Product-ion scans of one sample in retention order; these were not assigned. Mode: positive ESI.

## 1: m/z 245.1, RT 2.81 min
# intense
245.1
# moderate
151.0 154.1 185.9 195.0 201.0 210.4 212.9 213.1 230.9

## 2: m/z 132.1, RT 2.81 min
# intense
107.0 116.0 117.0 121.0 123.6 124.6 125.0 126.4 128.0 130.0

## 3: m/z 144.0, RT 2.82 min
# intense
98.0 104.0 107.5 125.0 126.6 130.5 132.1 134.0 141.1 144.0

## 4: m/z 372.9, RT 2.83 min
# intense
291.9 320.9 334.0 336.9 338.9 346.9 347.4 352.8 354.9 356.9

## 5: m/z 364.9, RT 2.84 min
# intense
231.5 236.1 278.1 292.5 308.5 330.3 331.9 332.6 364.9 365.2

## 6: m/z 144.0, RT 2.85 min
# intense
98.0 134.0 135.0
# moderate
104.0 116.0 120.0 122.0 125.0 132.0 142.0

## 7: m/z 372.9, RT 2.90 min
# intense
158.4 295.5 297.9 318.9 318.9 319.2 336.9 342.3 354.9 356.9

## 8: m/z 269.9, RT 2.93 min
# intense
116.9 143.9 175.0 181.0 196.9 204.9 233.4 251.0 251.0 264.0

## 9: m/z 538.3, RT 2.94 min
# intense
148.0 395.3 502.3 538.3
# moderate
229.2 337.3 396.3 413.3 503.3 520.3

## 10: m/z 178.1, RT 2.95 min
# intense
99.4 109.5 117.0 133.0 141.0 149.0 165.0 167.0 175.0 176.0

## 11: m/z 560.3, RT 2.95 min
# intense
560.3
# moderate
560.3
# faint
240.0 371.2 401.3 412.4 432.3 436.1 499.4 536.6

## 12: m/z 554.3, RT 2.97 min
# intense
554.2
# moderate
518.2 536.2 537.2
# faint
271.9 308.9 372.2 459.0 513.1 514.8

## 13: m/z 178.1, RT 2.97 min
# intense
121.0 125.0 128.9 134.9 153.0 156.5 158.0 165.0 175.0 178.0

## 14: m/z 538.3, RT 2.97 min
# intense
266.1 395.2 428.9 472.8 484.3 520.3 538.3
# moderate
148.0 350.9 435.0

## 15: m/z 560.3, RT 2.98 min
# intense
339.4 436.3 560.3
# moderate
211.0 265.1 307.1 422.1 453.5 468.8 506.8

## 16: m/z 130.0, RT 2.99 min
# intense
99.0 115.5 118.0 127.5 130.0 130.2
# moderate
98.0 108.0 110.0 125.0

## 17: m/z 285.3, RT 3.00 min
# intense
225.4 244.9 262.4 262.9 268.0 269.9 272.9 276.6 279.9 285.3

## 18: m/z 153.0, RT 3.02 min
# intense
107.4 114.0 116.9 132.6 134.9
# moderate
105.0 107.1 117.0 118.9 119.0

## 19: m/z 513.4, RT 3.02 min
# intense
95.4 113.1 342.5 394.1 416.8 441.3 467.4 485.1 485.8 513.4

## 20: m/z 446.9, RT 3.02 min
# intense
262.9 280.9 297.3 309.4 331.4 349.9 366.9 375.9 398.9 401.9

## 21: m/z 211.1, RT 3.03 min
# intense
109.1 134.0 139.9 143.0 157.0 157.1 161.5 163.1 173.0 177.6

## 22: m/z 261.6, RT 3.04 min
# intense
244.9 252.6 261.6
# moderate
180.1 196.1 209.6 218.9 243.6 245.9 253.6

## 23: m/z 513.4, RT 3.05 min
# intense
510.3 511.3
# moderate
149.1 344.6 407.8 412.3 438.8 474.8 504.3 504.8

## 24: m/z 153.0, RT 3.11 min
# intense
134.9
# moderate
107.5 110.0 116.9 117.3 128.9 133.1 136.9 138.1 153.0

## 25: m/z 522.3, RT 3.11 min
# intense
148.0 359.9 398.3 411.3 416.5 417.3 504.5 505.3 507.5 522.3

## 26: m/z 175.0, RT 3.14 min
# intense
139.0 157.0 175.0
# moderate
107.6 132.9 134.0 136.5 138.9 144.0 165.0

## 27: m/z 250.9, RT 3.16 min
# intense
198.9 216.9 234.9
# moderate
173.0 201.4 226.9 235.9 241.9 243.6 248.9

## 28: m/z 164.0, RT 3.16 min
# intense
116.0 121.0 125.0 134.9 137.4 144.0 146.5 148.1 164.0 164.1

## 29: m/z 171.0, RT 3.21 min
# intense
98.0 105.0 116.9 129.0 130.0 134.9 141.0 148.0 155.0 159.5

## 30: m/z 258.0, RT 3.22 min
# intense
198.9 216.9 223.1 234.9 240.2 253.0 258.0
# moderate
144.5 173.9 214.9

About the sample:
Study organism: Montastraea annularis
Acquired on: maXis
Method: maXis
Project: M annularis microbial community isolates
Repository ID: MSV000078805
